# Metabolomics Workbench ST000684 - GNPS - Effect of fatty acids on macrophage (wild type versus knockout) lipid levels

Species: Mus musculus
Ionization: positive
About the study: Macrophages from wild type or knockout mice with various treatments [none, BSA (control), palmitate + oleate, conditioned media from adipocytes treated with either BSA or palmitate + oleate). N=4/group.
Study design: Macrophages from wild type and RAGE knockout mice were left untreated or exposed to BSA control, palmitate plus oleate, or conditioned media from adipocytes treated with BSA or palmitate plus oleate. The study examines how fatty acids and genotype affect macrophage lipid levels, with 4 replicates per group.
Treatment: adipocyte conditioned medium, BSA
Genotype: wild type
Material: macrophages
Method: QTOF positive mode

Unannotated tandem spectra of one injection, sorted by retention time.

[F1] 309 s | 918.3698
519.4896; 7 | 520.4941; 4 | 520.5091; 3 | 571.1809; 2 | 613.8972; 6 | 783.2834; 10 | 823.3016; 7 | 859.4502; 3 | 859.4841; 7 | 901.3458; 100

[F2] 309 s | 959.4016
59.0617; 2 | 519.4859; 13 | 520.4749; 1 | 520.5001; 1 | 723.5340; 1 | 835.4638; 1 | 844.5205; 1 | 899.4330; 2 | 901.3918; 1 | 901.6863; 1
959.4065; 100

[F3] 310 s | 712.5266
184.0731; 21 | 523.4700; 28 | 695.4821; 2 | 701.5765; 1 | 712.5280; 100

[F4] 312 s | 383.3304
81.0717; 1 | 95.0835; 1 | 104.9896; 1 | 131.0855; 1 | 145.1047; 1 | 155.0860; 1 | 157.0998; 1 | 159.1187; 1 | 169.1001; 1 | 183.1187; 1
185.1330; 2 | 187.1400; 1 | 197.1262; 1 | 197.1388; 1 | 199.1493; 2 | 211.1491; 2 | 213.1632; 2 | 225.1618; 3 | 229.1595; 1 | 239.1827; 3
247.2320; 1 | 285.2552; 1 | 301.1405; 23 | 323.2655; 1 | 339.0049; 1 | 365.2904; 1 | 365.3192; 15 | 383.3300; 100

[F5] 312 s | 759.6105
184.0728; 21 | 519.4931; 3 | 574.4935; 7 | 618.5161; 2 | 701.5581; 100

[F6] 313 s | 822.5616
184.0731; 8 | 338.2984; 1 | 339.2868; 11 | 340.2932; 10 | 362.2653; 1 | 385.2735; 5 | 386.2755; 6 | 496.3564; 1 | 637.5147; 2 | 637.5400; 1
639.5043; 1 | 704.5320; 7 | 724.5553; 2 | 726.5276; 1 | 763.4478; 1 | 804.5429; 15 | 805.5219; 1 | 805.5699; 1 | 822.5520; 100

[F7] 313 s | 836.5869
184.0737; 13 | 457.2014; 3 | 479.1766; 3 | 480.1898; 4 | 575.4965; 3 | 575.5151; 3 | 576.5071; 24 | 651.5266; 11 | 705.5278; 3 | 778.5350; 100
818.5709; 2 | 818.6084; 2 | 836.5942; 40

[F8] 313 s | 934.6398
415.1681; 4 | 471.2369; 5 | 527.3006; 8 | 544.4843; 1 | 563.2269; 2 | 581.2343; 5 | 583.3490; 1 | 583.3646; 1 | 619.2850; 1 | 619.3059; 2
637.3015; 9 | 639.4142; 2 | 675.3496; 6 | 693.3596; 11 | 726.5051; 1 | 731.4105; 8 | 749.4226; 23 | 787.4724; 3 | 805.4805; 5 | 805.5139; 2
843.5547; 3 | 861.5597; 2 | 874.5283; 1 | 899.6054; 1 | 934.6407; 100

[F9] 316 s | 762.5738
184.0731; 16 | 704.5223; 100 | 762.5765; 19

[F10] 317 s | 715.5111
184.0723; 18 | 450.2911; 2 | 476.2888; 3 | 521.4556; 5 | 543.4260; 5 | 543.4480; 7 | 544.4412; 2 | 600.5056; 2 | 667.4326; 19 | 698.4618; 11
704.5197; 100 | 705.5218; 17

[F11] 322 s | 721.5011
184.0736; 53 | 185.0759; 3 | 311.2601; 2 | 476.3309; 2 | 528.4661; 8 | 529.4900; 3 | 536.4876; 2 | 537.4925; 3 | 548.4742; 3 | 549.4880; 100
652.4689; 13 | 653.4684; 5 | 689.5531; 12 | 690.5634; 15 | 694.4261; 2 | 711.5446; 31 | 712.5449; 31

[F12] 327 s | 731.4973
86.0976; 2 | 124.9997; 7 | 184.0724; 100 | 185.0755; 43 | 494.3245; 2 | 495.3272; 3 | 729.2072; 10

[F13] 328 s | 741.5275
146.9824; 2 | 184.0727; 23 | 313.2714; 5 | 314.2771; 5 | 476.3181; 3 | 547.4754; 4 | 558.4833; 4 | 569.4530; 14 | 570.4420; 2 | 682.4755; 7
693.4466; 16 | 730.5383; 100 | 731.5391; 23 | 741.5333; 51

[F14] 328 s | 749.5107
184.0722; 2 | 313.2741; 2 | 362.2470; 3 | 388.2578; 2 | 389.2635; 2 | 476.3029; 5 | 476.3234; 5 | 495.2718; 1 | 521.4514; 1 | 547.4751; 3
549.4904; 1 | 550.4871; 7 | 563.5031; 1 | 563.5308; 1 | 564.5100; 29 | 575.4993; 1 | 576.5085; 3 | 577.4656; 1 | 577.4973; 4 | 577.5170; 6
622.4008; 4 | 662.4825; 2 | 690.4711; 2 | 691.5336; 1 | 692.5308; 3 | 709.3934; 2 | 731.5331; 2 | 749.5129; 100

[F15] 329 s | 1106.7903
184.0735; 12 | 185.0792; 3 | 476.3127; 2 | 547.4827; 5 | 569.4457; 4 | 570.4576; 4 | 625.5103; 10 | 692.4904; 3 | 692.5272; 14 | 692.5598; 6
693.4426; 7 | 693.5251; 5 | 693.5679; 5 | 694.4352; 3 | 714.4793; 7 | 730.5361; 61 | 731.5005; 6 | 731.5354; 31 | 731.5962; 3 | 732.5176; 3
732.5750; 3 | 752.5195; 100 | 753.5223; 52 | 754.5170; 4 | 754.5449; 3 | 776.5096; 3 | 828.4899; 6 | 1106.7928; 41

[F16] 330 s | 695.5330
184.0729; 12 | 185.0767; 5 | 186.0768; 5 | 360.2513; 1 | 580.5381; 12 | 678.4286; 1 | 678.5365; 1 | 692.5306; 1 | 695.5325; 100

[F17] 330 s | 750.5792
184.0723; 16 | 565.5147; 5 | 692.5227; 100

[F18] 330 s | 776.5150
184.0735; 25 | 207.0343; 2 | 223.0651; 8 | 266.9974; 11 | 281.0515; 22 | 297.0853; 5 | 341.0206; 21 | 355.0697; 52 | 356.0678; 5 | 371.1027; 42
372.0976; 7 | 389.1162; 3 | 429.0899; 24 | 430.0832; 3 | 445.1223; 24 | 446.1279; 3 | 503.1140; 16 | 519.1509; 7 | 577.5117; 2 | 591.5583; 4
593.4566; 38 | 717.4507; 33 | 718.5384; 100 | 725.1641; 2 | 730.5361; 7 | 731.5493; 5 | 741.2031; 16 | 742.1922; 2

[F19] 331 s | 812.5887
184.0738; 11 | 625.5197; 12 | 626.5192; 16 | 627.5255; 100 | 754.5336; 79

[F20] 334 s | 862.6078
184.0726; 12 | 520.5129; 5 | 526.3295; 2 | 538.5242; 2 | 585.5145; 3 | 602.5196; 3 | 802.5273; 7 | 804.5538; 100 | 844.6259; 4

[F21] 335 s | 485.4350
59.0628; 29 | 71.0836; 1 | 128.0752; 1 | 422.4138; 2 | 422.4384; 2 | 450.4407; 10 | 468.4084; 7 | 468.4435; 9 | 485.4350; 100

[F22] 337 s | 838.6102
184.0731; 11 | 653.5392; 3 | 780.5536; 100 | 838.6039; 22

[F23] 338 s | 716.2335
86.0998; 3 | 170.0562; 3 | 184.0727; 100 | 185.0740; 12 | 185.0888; 4 | 293.2370; 3 | 535.4622; 4 | 536.5225; 3 | 547.4693; 57 | 554.5156; 10
573.4807; 8 | 575.4890; 16 | 601.4965; 3 | 601.5280; 11 | 681.4280; 9 | 698.5487; 12 | 698.5843; 4 | 699.4517; 5 | 699.5226; 2 | 713.5518; 4

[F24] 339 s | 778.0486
146.9813; 5 | 184.0724; 23 | 185.0756; 4 | 339.2917; 2 | 340.2956; 4 | 341.2957; 3 | 573.4874; 9 | 595.4664; 35 | 718.5486; 6 | 719.4580; 43
719.5416; 68 | 720.5453; 100 | 756.5495; 3

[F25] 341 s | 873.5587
327.2881; 8 | 613.5180; 100 | 813.4954; 12 | 815.5889; 4 | 815.6252; 2 | 873.5565; 20

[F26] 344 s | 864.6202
184.0724; 16 | 806.5652; 100

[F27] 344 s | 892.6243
184.0713; 4 | 361.2787; 4 | 387.2949; 5 | 389.3053; 100 | 391.3134; 7 | 417.3431; 4 | 613.5137; 4 | 614.5050; 4 | 614.5264; 4 | 615.5312; 23
703.5556; 8 | 777.6458; 2 | 834.5765; 3 | 834.6030; 2 | 834.6328; 2 | 857.5757; 4 | 857.6054; 5 | 875.5616; 20 | 875.5928; 10

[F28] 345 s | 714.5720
184.0728; 40 | 542.4890; 19 | 543.4905; 3 | 573.4874; 74 | 666.4833; 33 | 667.4896; 7 | 703.5737; 100 | 704.5797; 22

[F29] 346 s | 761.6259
184.0731; 25 | 576.5073; 4 | 703.5760; 100 | 761.6249; 14

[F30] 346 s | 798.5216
327.2906; 10 | 599.5081; 4 | 613.5177; 100 | 798.5255; 88

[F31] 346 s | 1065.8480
184.0722; 15 | 666.4883; 14 | 667.4840; 2 | 703.5721; 100 | 704.5807; 18 | 725.5578; 62 | 726.5636; 14 | 1065.8429; 22

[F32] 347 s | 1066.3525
184.0732; 19 | 542.4848; 4 | 543.4888; 2 | 666.4893; 11 | 667.4882; 8 | 703.5757; 100 | 704.5799; 58 | 705.5748; 4 | 705.6014; 3 | 725.5562; 73
726.5571; 37 | 727.5523; 3 | 727.5834; 2 | 1066.3448; 41

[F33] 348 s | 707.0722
86.0974; 3 | 124.9996; 7 | 184.0724; 100 | 185.0752; 32 | 705.2852; 6

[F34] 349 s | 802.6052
184.0722; 15 | 613.5192; 17 | 744.5534; 100 | 785.5347; 2

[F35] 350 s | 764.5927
184.0733; 18 | 577.5194; 7 | 578.5212; 9 | 579.5268; 43 | 623.5048; 79 | 706.5397; 100

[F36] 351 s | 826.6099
184.0729; 21 | 341.3047; 2 | 361.2746; 3 | 368.3318; 3 | 387.2827; 2 | 577.5186; 3 | 625.5146; 8 | 626.5112; 3 | 627.5271; 25 | 639.5126; 3
639.5366; 9 | 640.5401; 21 | 641.5421; 100 | 706.5350; 3 | 728.5103; 4 | 728.5378; 4 | 739.4905; 2 | 744.4854; 3 | 766.5429; 10 | 768.5538; 92
808.5937; 3 | 808.6163; 3

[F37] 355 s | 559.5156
123.1143; 2 | 256.2620; 3 | 257.2722; 1 | 420.3765; 2 | 458.4390; 1 | 468.4182; 1 | 486.4312; 11 | 559.5212; 100

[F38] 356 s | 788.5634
603.5355; 100 | 647.5013; 12 | 729.4835; 3

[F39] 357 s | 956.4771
88.1134; 10 | 614.2582; 6 | 679.5407; 3 | 679.5683; 3 | 695.4711; 3 | 732.5482; 5 | 754.5330; 6 | 754.5596; 2 | 755.5342; 1 | 793.4556; 2
896.4623; 3 | 912.5257; 3 | 912.5732; 5 | 956.4861; 100

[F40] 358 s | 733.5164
86.0976; 4 | 124.9998; 10 | 184.0726; 100 | 184.9610; 4 | 185.0751; 44 | 495.3263; 3 | 497.3426; 3 | 550.4918; 3 | 731.2169; 15

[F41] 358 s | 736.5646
184.0733; 11 | 185.0758; 6 | 186.0784; 6 | 187.0809; 1 | 551.5008; 10 | 733.5619; 1 | 736.5645; 100

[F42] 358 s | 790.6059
184.0729; 15 | 369.3509; 2 | 732.5504; 100 | 790.6018; 17

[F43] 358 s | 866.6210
184.0726; 12 | 579.5338; 1 | 807.5792; 1 | 808.5762; 12 | 863.8773; 1 | 866.6271; 100

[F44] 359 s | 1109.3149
184.0750; 10 | 549.4899; 3 | 571.4720; 6 | 695.4518; 6 | 695.4796; 3 | 732.5479; 78 | 733.5523; 15 | 754.5300; 100 | 755.5419; 21 | 1109.3121; 26

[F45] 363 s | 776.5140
184.0738; 16 | 185.0788; 2 | 387.2857; 3 | 549.4805; 14 | 577.5200; 76 | 591.5350; 100 | 604.5363; 26 | 635.5039; 93 | 717.5916; 3 | 718.5255; 7
718.5881; 47 | 758.5630; 9

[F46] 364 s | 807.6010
184.0738; 100 | 185.0766; 15

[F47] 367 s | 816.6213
184.0724; 15 | 341.3021; 3 | 627.5349; 46 | 758.5693; 100 | 799.5497; 5

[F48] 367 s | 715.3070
184.0725; 23 | 185.0784; 4 | 313.2787; 6 | 549.4850; 17 | 549.5096; 5 | 550.4829; 3 | 573.4919; 9 | 574.4944; 100 | 691.5084; 3 | 698.4999; 3

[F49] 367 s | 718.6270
124.9999; 4 | 184.0728; 100 | 185.0760; 30 | 549.4843; 3 | 700.5800; 8 | 716.2968; 3

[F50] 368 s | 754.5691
184.0731; 20 | 565.5186; 22 | 571.4667; 1 | 613.5063; 3 | 695.4564; 1 | 737.5375; 1 | 754.5709; 100

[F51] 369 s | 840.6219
184.0728; 12 | 653.5475; 7 | 654.5520; 9 | 655.5554; 52 | 782.5684; 100
